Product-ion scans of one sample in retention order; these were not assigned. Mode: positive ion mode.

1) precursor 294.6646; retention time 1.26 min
(84.0489,5);(94.0546,7);(103.0585,21);(110.0742,6);(120.0844,100);
(121.0848,7);(126.0963,6);(135.0952,11);(165.0552,6);(170.1254,7)

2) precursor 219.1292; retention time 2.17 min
(86.0986,5);(87.1053,8);(110.0753,100);(120.0836,10);(147.0965,6);
(156.0788,59);(157.0855,6);(171.1608,5);(176.0755,4);(193.1364,4)

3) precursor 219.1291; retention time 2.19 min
(86.1024,15);(95.0648,6);(110.0759,100);(111.0760,15);(156.0799,62);
(162.1086,6);(166.0643,7);(217.1013,4);(217.1178,5)

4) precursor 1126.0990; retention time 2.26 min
(188.0722,65);(189.0773,7);(205.0979,100);(206.1006,11);(922.0081,15)

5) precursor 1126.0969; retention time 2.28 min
(146.0636,6);(188.0717,84);(189.0766,13);(205.0976,100);(206.1002,12);
(922.0093,17)

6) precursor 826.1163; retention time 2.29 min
(188.0723,50);(189.0755,7);(205.0988,29);(622.0282,100);(623.0311,10)

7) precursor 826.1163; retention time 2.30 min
(146.0586,6);(188.0710,63);(205.0979,29);(622.0278,100);(623.0350,11);
(624.0325,5)

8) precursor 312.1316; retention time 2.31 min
(84.0850,13);(110.0612,7);(110.0721,9);(119.0520,7);(121.0893,8);
(147.1150,7);(152.1112,8);(153.0417,8);(180.0883,100);(181.0923,12)

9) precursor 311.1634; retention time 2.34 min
(110.0725,22);(120.0850,12);(129.1071,13);(136.0785,25);(147.1184,12);
(165.1063,9);(169.1331,12);(180.0892,100);(181.0956,9);(213.1268,16)

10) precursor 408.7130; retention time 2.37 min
(102.0573,27);(110.0769,24);(116.0750,25);(120.0840,27);(129.1065,30);
(158.0947,23);(175.1210,56);(185.1281,23);(188.0708,100);(375.1977,22)

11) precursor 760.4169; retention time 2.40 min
(101.0749,7);(173.0983,9);(201.0877,10);(329.1450,19);(371.2271,11);
(373.1720,18);(388.2566,10);(390.1945,12);(501.2291,13);(760.4164,100)

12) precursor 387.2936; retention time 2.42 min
(84.0858,66);(102.0600,24);(110.0772,23);(129.1053,43);(138.1300,22);
(147.1144,24);(183.1499,100);(228.2059,22);(274.2148,34);(387.2953,36)

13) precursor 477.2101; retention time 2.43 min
(102.0576,44);(104.0564,45);(116.0767,25);(146.0633,45);(158.0938,45);
(174.0604,25);(175.1203,100);(201.1242,30);(227.1045,49);(477.2112,51)

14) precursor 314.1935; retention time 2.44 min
(84.0873,12);(110.0745,25);(129.1058,29);(130.0902,20);(136.0782,27);
(147.1149,35);(175.1189,18);(185.1643,14);(244.1648,100);(245.1701,18)

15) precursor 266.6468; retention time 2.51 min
(84.0861,28);(110.0756,29);(129.1042,35);(130.0675,39);(130.0905,39);
(132.0838,29);(147.1148,23);(159.0930,100);(170.0614,38);(187.0889,23)

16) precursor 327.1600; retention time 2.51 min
(84.0863,31);(110.0752,23);(120.0847,38);(129.1054,27);(130.0906,38);
(136.0788,100);(147.1140,26);(175.1186,37);(187.1083,39);(258.1443,23)

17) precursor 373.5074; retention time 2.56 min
(110.0753,100);(129.1054,33);(130.0893,19);(136.0790,28);(147.1143,18);
(156.0780,20);(175.1207,23);(183.1131,18);(252.1082,37);(309.1283,43)

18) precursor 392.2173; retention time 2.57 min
(110.0738,17);(129.1056,14);(136.0794,12);(212.1318,13);(215.1381,17);
(229.1509,11);(230.1391,100);(307.1628,30);(309.1802,12);(355.1849,41)

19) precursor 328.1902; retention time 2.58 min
(110.0745,56);(129.1059,100);(130.0903,65);(136.0799,54);(147.1143,76);
(158.0948,50);(183.1501,64);(193.1342,41);(221.1315,48);(234.1457,93)

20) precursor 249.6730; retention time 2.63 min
(86.1020,36);(112.0910,11);(115.0899,12);(116.0751,25);(130.1005,14);
(140.0844,12);(158.0954,22);(175.1209,100);(176.1244,8);(185.1048,11)

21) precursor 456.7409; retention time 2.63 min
(110.0749,33);(130.0903,24);(147.1151,32);(166.0628,62);(209.1396,45);
(220.1079,33);(237.1342,100);(251.1489,32);(347.1914,32);(407.2061,25)

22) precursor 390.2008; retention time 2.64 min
(110.0745,76);(129.1064,42);(130.0903,35);(147.1166,49);(213.0877,43);
(230.1411,100);(307.1640,60);(321.1736,54);(348.1640,40);(355.1848,54)

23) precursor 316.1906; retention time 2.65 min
(86.1020,63);(110.0756,34);(116.0746,32);(129.1044,19);(158.0929,33);
(175.1198,100);(185.0960,21);(203.1031,49);(231.0985,23);(269.1241,19)

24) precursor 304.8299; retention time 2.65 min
(110.0750,100);(129.1051,35);(130.0899,39);(147.1152,25);(166.0629,46);
(209.1407,25);(220.1065,35);(223.1555,37);(237.1352,54);(251.1505,25)

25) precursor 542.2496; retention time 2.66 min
(129.1079,6);(136.0766,8);(223.1086,100);(224.1138,8);(234.1440,6);
(235.1414,8);(251.1021,41);(252.1039,7);(263.1384,5);(302.0909,5)

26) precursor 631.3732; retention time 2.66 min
(129.1044,20);(147.1132,26);(175.1204,46);(187.0744,15);(215.1373,24);
(227.1765,37);(231.1000,18);(269.1219,15);(389.1897,14);(631.3768,100)

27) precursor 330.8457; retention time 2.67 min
(110.0751,46);(120.0846,58);(129.1049,76);(130.0879,29);(147.1156,39);
(175.1193,100);(183.1158,29);(212.1283,38);(229.1528,42);(272.1698,44)

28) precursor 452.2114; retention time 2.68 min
(127.0525,11);(129.1048,19);(136.0787,100);(175.0706,21);(175.1217,20);
(217.0840,12);(223.1083,12);(235.1443,23);(244.1671,11);(390.2478,13)

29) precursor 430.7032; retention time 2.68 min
(86.1015,39);(110.0755,100);(129.1046,46);(147.1151,36);(175.1210,49);
(185.1648,49);(199.0716,55);(201.0848,57);(201.1264,37);(217.0817,43)

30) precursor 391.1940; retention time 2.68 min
(110.0754,34);(129.1045,16);(130.0899,16);(136.0791,20);(147.1142,16);
(229.1544,20);(230.1384,100);(307.1642,52);(355.1867,68);(373.1943,22)

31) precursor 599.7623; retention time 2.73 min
(136.0778,100);(203.0676,21);(234.1450,19);(235.1419,16);(348.1188,53);
(349.1200,15);(366.1274,49);(367.1313,10);(465.1983,22);(562.2868,9)

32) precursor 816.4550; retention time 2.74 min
(120.0799,11);(178.0671,10);(186.0769,18);(211.1475,11);(258.1171,10);
(276.1110,19);(300.1639,18);(328.1533,9);(332.1467,11);(816.4583,100)

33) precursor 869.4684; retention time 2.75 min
(201.1255,9);(204.0890,12);(216.0979,7);(245.1813,8);(325.1861,19);
(358.2055,14);(568.3592,13);(626.3167,13);(639.3755,8);(869.4714,100)

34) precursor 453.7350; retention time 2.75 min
(120.0843,100);(129.1045,32);(209.0927,26);(226.1180,20);(233.1624,59);
(240.0973,21);(244.1280,19);(258.1116,19);(261.1529,41);(389.2118,25)

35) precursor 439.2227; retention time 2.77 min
(110.0757,39);(129.1038,33);(136.0784,100);(143.1212,49);(147.1153,26);
(171.1139,28);(175.1205,27);(215.1401,59);(265.1219,28);(437.2395,20)

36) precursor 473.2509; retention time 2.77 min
(129.1054,45);(143.1195,35);(175.1182,38);(178.0751,44);(183.1152,23);
(200.1336,26);(201.1233,100);(229.1182,30);(243.1331,29);(305.1842,26)

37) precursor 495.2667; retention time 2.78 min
(127.0886,24);(129.1076,25);(136.0790,24);(141.0721,22);(175.0941,31);
(175.1181,69);(201.1237,21);(203.1034,97);(217.0838,22);(231.0984,100)

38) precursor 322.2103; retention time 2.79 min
(120.0843,8);(150.1157,8);(151.1258,100);(152.1274,11);(234.1942,8);
(235.1805,45);(276.2039,11);(278.2206,31);(280.2010,16);(322.2110,21)

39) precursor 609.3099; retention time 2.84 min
(129.1044,12);(157.0995,11);(427.7380,59);(428.2383,30);(456.2484,28);
(456.7498,11);(505.7829,100);(506.2852,57);(506.7870,18);(572.3367,36)

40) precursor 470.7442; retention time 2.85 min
(110.0769,38);(129.1052,28);(147.1150,32);(162.0558,35);(187.1085,38);
(188.0714,36);(197.1294,30);(208.0622,31);(215.1377,100);(262.1160,28)

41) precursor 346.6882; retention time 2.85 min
(110.0756,92);(129.1058,61);(130.0683,42);(132.0830,44);(136.0780,100);
(147.1154,68);(159.0931,73);(170.0616,31);(215.1377,40);(235.1088,41)

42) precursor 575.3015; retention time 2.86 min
(147.1153,15);(185.1659,100);(187.1088,14);(201.0858,13);(208.0600,21);
(213.1587,40);(215.1398,12);(217.0806,16);(234.1457,16);(573.3496,17)

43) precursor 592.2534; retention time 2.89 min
(120.0842,93);(191.1180,16);(205.0975,14);(219.1145,15);(276.1342,100);
(277.1361,18);(343.2063,15);(347.1723,32);(458.2342,15);(488.7275,43)

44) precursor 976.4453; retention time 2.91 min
(199.0634,10);(213.1273,11);(272.1724,10);(343.2063,14);(486.2116,9);
(688.3615,9);(973.4840,8);(973.5392,12);(974.4872,8);(976.4440,100)

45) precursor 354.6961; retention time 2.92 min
(110.0779,32);(129.1055,35);(130.0879,21);(136.0786,100);(147.1154,49);
(156.0789,22);(158.0935,24);(201.1231,27);(218.1487,27);(254.1594,19)

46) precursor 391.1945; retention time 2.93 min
(104.0574,24);(110.0764,40);(129.1041,30);(136.0790,100);(147.1147,39);
(259.0918,28);(266.1241,49);(305.1358,27);(323.1451,41);(332.1919,31)

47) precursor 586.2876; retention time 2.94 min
(110.0751,82);(129.1035,19);(147.1144,20);(155.0945,30);(249.0965,43);
(266.1254,100);(332.1909,21);(358.1964,18);(520.2510,29);(586.2886,91)

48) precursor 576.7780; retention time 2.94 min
(120.0835,57);(175.1203,14);(176.1098,26);(204.1340,20);(221.1277,57);
(249.1243,28);(333.1729,14);(461.2319,22);(573.3341,83);(574.3352,100)

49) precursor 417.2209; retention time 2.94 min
(129.1060,75);(136.0796,60);(143.1194,78);(147.1150,38);(175.1188,67);
(186.0862,66);(201.1261,44);(203.1016,100);(231.0952,44);(288.2007,83)

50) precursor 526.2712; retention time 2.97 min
(86.1017,6);(173.1291,100);(174.1317,8);(201.1235,23);(223.1078,6);
(251.1015,6);(270.1438,7);(288.1546,5);(487.2872,14);(488.2951,5)

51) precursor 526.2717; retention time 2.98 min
(136.0768,7);(173.1296,100);(174.1306,12);(185.1293,6);(201.1247,34);
(223.1082,7);(231.0967,5);(251.1074,6);(319.1985,9);(487.2861,21)

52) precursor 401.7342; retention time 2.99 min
(120.0839,49);(129.1051,82);(136.0791,61);(147.1152,100);(159.1129,55);
(173.1297,96);(175.1204,74);(186.1236,63);(201.1239,50);(310.1751,45)

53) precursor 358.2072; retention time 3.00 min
(86.1020,15);(141.1054,14);(156.1043,37);(158.0946,22);(175.1204,48);
(197.1286,26);(201.1242,100);(214.1556,25);(229.1286,21);(246.1562,25)

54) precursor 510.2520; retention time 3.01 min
(86.1019,51);(110.0763,33);(129.1080,38);(147.1144,35);(175.1200,33);
(187.0704,35);(187.1433,54);(201.1239,38);(203.0668,61);(260.0870,100)

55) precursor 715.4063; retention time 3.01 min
(175.1179,9);(201.1259,6);(213.1251,3);(229.1182,8);(230.1134,4);
(246.1469,3);(342.2154,4);(357.1762,9);(600.3782,9);(715.4085,100)

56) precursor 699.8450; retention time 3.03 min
(182.0827,11);(215.1306,8);(229.1540,100);(348.1238,10);(350.1625,11);
(357.2256,9);(697.3135,11);(697.3649,8);(697.4029,10);(699.8496,30)

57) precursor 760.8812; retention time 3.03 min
(201.1270,23);(342.1265,64);(360.1414,30);(413.1626,100);(414.1717,21);
(431.1761,90);(432.1774,32);(758.3429,20);(758.4774,36);(759.3479,58)

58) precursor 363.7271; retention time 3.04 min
(86.1017,43);(110.0740,38);(120.0843,54);(129.1053,49);(147.1159,36);
(156.0796,35);(204.1315,27);(275.1699,28);(330.1202,63);(348.1299,100)

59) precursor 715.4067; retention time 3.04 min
(175.1189,13);(187.1105,15);(201.1273,25);(243.1326,19);(330.1221,14);
(342.2047,15);(348.1271,23);(370.1144,14);(372.1826,15);(715.4037,100)

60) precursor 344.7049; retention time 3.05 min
(116.0747,16);(129.1051,24);(130.0879,20);(147.1154,43);(187.1095,19);
(187.1456,100);(201.1214,19);(215.1384,16);(226.1555,17);(244.1652,99)

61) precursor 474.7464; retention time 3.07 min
(129.1060,47);(147.0794,43);(147.1134,43);(171.0753,71);(175.1214,80);
(188.1049,92);(198.0879,54);(215.1402,73);(216.0986,100);(243.1327,77)

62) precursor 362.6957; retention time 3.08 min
(86.1015,16);(120.0844,100);(129.1060,25);(130.0897,14);(147.1156,23);
(176.1087,18);(187.1443,30);(201.1231,11);(248.1601,35);(263.1404,28)

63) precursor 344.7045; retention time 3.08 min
(110.0754,79);(120.0849,33);(129.1061,42);(136.0795,33);(143.1201,38);
(147.1157,73);(175.1197,38);(187.1448,96);(201.1210,38);(244.1656,100)

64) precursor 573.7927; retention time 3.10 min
(129.1048,99);(146.0658,49);(147.1156,59);(201.1245,49);(229.1176,47);
(244.1294,51);(258.1450,89);(275.1705,63);(374.2430,41);(573.7950,100)

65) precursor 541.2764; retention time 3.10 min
(129.1058,13);(147.1168,16);(172.0754,8);(187.1462,100);(188.1494,8);
(201.1246,9);(215.1366,31);(229.1176,8);(260.1955,19);(375.2217,8)

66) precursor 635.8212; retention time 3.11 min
(186.0884,15);(203.0643,12);(204.1398,14);(235.1073,100);(236.1085,14);
(244.1626,12);(263.1034,31);(333.1774,19);(364.1467,22);(574.3207,14)

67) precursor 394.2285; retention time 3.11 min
(86.1030,19);(110.0755,23);(120.0836,28);(136.0777,23);(147.1153,22);
(185.1643,44);(216.0887,81);(217.0921,20);(279.1328,100);(300.1090,84)

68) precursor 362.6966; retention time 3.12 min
(120.0836,100);(129.1041,47);(147.1150,38);(171.1151,43);(197.1293,75);
(201.1247,94);(217.0859,37);(243.1336,46);(255.1444,56);(263.1391,43)

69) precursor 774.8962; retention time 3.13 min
(240.1342,24);(342.1307,36);(360.1409,30);(413.1668,100);(414.1681,37);
(431.1771,75);(432.1793,20);(640.3628,18);(670.3054,26);(772.4469,15)

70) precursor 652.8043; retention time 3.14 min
(129.1055,42);(130.0893,6);(147.1132,12);(226.1179,18);(244.1289,29);
(258.1459,9);(276.1541,11);(355.1616,10);(373.1693,9);(652.8065,100)

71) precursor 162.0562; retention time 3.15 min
(89.0434,85);(90.0459,11);(99.0269,8);(100.0231,10);(116.0530,100);
(117.0563,15);(126.0376,6);(134.0635,5);(144.0470,25);(162.0575,12)

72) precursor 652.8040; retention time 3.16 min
(129.1048,100);(147.1156,34);(157.1354,25);(185.1296,36);(226.1191,36);
(244.1299,43);(258.1423,22);(314.1707,26);(355.1592,20);(652.8022,63)

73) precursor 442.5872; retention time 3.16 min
(129.1048,77);(143.1206,44);(175.1208,39);(183.1485,36);(185.0569,47);
(228.1339,100);(229.1532,56);(230.0773,58);(230.1512,40);(339.2005,70)

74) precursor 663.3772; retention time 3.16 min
(215.1412,12);(228.1358,16);(230.0761,54);(343.1599,25);(456.2931,22);
(528.2435,15);(660.3552,21);(660.3863,20);(661.3489,23);(663.3773,100)

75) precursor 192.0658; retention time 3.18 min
(91.0598,11);(92.0644,4);(104.0544,4);(117.0609,4);(118.0689,8);
(128.0530,100);(129.0524,18);(132.0480,14);(146.0625,66);(147.0661,10)

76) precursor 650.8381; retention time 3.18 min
(129.1065,22);(147.1149,33);(157.1361,91);(185.1293,100);(240.1020,30);
(246.1782,24);(258.1048,20);(314.1706,28);(442.2275,39);(650.8411,33)

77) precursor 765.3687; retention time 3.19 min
(259.0918,9);(378.1541,6);(489.2686,6);(745.3702,7);(761.4045,12);
(762.3640,17);(762.4118,18);(763.3754,19);(763.4138,12);(765.3725,100)

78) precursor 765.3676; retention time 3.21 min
(185.1683,12);(201.1216,11);(259.0920,12);(360.1887,15);(365.1985,14);
(576.3066,10);(762.3984,21);(763.3457,21);(763.4088,31);(765.3699,100)

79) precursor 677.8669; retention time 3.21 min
(157.1356,81);(185.1292,100);(186.0909,35);(215.1403,27);(259.1758,36);
(260.1958,47);(300.1292,28);(370.2062,53);(484.2515,67);(677.8713,87)

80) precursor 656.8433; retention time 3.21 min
(185.1324,26);(187.1108,30);(201.1235,60);(229.1199,90);(230.1142,65);
(327.1953,26);(426.2640,35);(452.2841,26);(542.7924,100);(543.2903,74)

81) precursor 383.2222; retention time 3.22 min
(110.0755,41);(120.0846,28);(129.1052,46);(136.0769,23);(146.0626,100);
(169.1357,41);(192.0656,36);(214.1215,26);(229.1544,55);(244.1625,33)

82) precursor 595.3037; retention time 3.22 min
(143.1205,100);(185.0964,19);(187.1084,22);(201.1248,23);(213.1234,28);
(215.1376,19);(243.1363,24);(258.1439,23);(447.2240,22);(593.3032,20)

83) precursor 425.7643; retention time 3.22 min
(86.1017,11);(110.0751,100);(175.1205,30);(178.1349,18);(223.1558,67);
(224.1587,11);(242.1509,27);(251.1492,28);(271.1767,12);(425.7660,13)

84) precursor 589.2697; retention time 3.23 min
(136.0784,16);(157.1356,100);(185.1284,78);(185.1659,25);(209.1045,15);
(213.1633,14);(229.1199,25);(272.1594,17);(284.1995,17);(586.3192,18)

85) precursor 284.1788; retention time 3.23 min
(86.1018,22);(110.0755,100);(116.0754,13);(157.1360,26);(158.0942,16);
(175.1195,69);(178.1348,52);(179.1384,10);(223.1550,63);(251.1497,58)

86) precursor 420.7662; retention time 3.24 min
(86.1033,48);(110.0739,41);(120.0841,44);(136.0776,58);(141.1038,75);
(147.1140,56);(169.0980,58);(183.1503,100);(211.1455,40);(259.1404,41)

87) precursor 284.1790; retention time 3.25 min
(86.1015,27);(110.0753,100);(116.0746,11);(157.1360,24);(158.0939,17);
(175.1210,62);(178.1348,56);(223.1557,61);(233.1393,13);(251.1497,43)

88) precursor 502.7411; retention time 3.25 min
(120.0833,16);(175.1205,17);(183.1497,44);(211.1454,29);(215.1382,22);
(235.1077,100);(236.1134,15);(243.1324,34);(371.6936,32);(461.2075,13)

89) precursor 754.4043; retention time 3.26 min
(169.0995,29);(186.1239,31);(283.1400,45);(316.1870,46);(340.1631,28);
(394.2038,39);(422.2021,83);(430.2296,40);(439.2275,67);(754.4093,100)

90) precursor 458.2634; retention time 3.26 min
(86.1016,23);(120.0832,18);(129.1048,20);(136.0779,34);(169.1357,34);
(197.1286,48);(201.1244,41);(206.1180,23);(222.1087,22);(458.2615,100)

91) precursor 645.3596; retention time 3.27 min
(185.1660,41);(187.0723,16);(213.1604,36);(229.1191,21);(246.1443,21);
(300.1548,70);(301.1603,16);(328.1858,100);(329.1895,17);(399.2226,63)

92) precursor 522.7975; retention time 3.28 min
(143.1205,19);(147.1161,14);(171.1140,14);(185.1660,100);(203.1031,59);
(213.1614,30);(243.1352,14);(244.1651,23);(293.1149,14);(350.1682,17)

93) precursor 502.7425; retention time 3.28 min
(86.1025,46);(120.0839,30);(147.1158,26);(183.1495,43);(185.1673,43);
(199.1817,29);(201.1245,31);(215.1400,65);(235.1079,57);(243.1348,100)

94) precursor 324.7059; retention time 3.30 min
(84.0869,23);(86.1023,47);(120.0843,100);(129.1047,42);(130.0897,36);
(147.1147,33);(191.1208,23);(199.1802,17);(204.1350,77);(275.1721,26)

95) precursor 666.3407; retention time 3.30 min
(143.0839,45);(185.1301,34);(243.1338,82);(256.1645,100);(284.1995,53);
(300.1558,33);(355.2337,34);(385.2081,95);(605.2900,48);(666.3451,78)

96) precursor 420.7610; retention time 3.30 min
(86.1024,30);(129.1043,29);(130.0910,17);(147.1153,33);(155.0841,28);
(199.1807,88);(218.1504,29);(284.1248,100);(331.2314,19);(397.2060,26)

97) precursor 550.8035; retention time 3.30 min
(120.0829,46);(129.1054,48);(143.1203,57);(159.0788,26);(171.1151,100);
(199.1811,46);(201.1255,56);(203.1037,26);(228.1335,30);(272.1661,27)

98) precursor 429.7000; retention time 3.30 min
(86.1010,46);(110.0761,66);(120.0845,72);(129.1060,49);(177.0568,66);
(201.1242,53);(212.1039,51);(215.1409,52);(230.1142,100);(266.1208,48)

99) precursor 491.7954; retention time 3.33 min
(173.1300,44);(175.1185,31);(199.1815,100);(201.1237,54);(215.1395,34);
(227.1766,89);(243.1340,34);(263.1402,42);(279.1316,88);(426.1975,36)

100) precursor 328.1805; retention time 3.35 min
(86.0976,10);(110.0761,28);(120.0840,10);(136.0763,9);(164.0721,100);
(170.0633,11);(173.1314,27);(175.1226,19);(235.1106,10);(295.1507,8)

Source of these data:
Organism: Mus musculus
MS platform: maXis 4G
Preparation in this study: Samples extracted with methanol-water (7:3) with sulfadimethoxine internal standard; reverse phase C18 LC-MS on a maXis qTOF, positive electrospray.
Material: caecum
Extract: methanol-water (7:3)
Treatment: taurocholic acid gavage
Dataset: Bile acids gavage experiment
Accession: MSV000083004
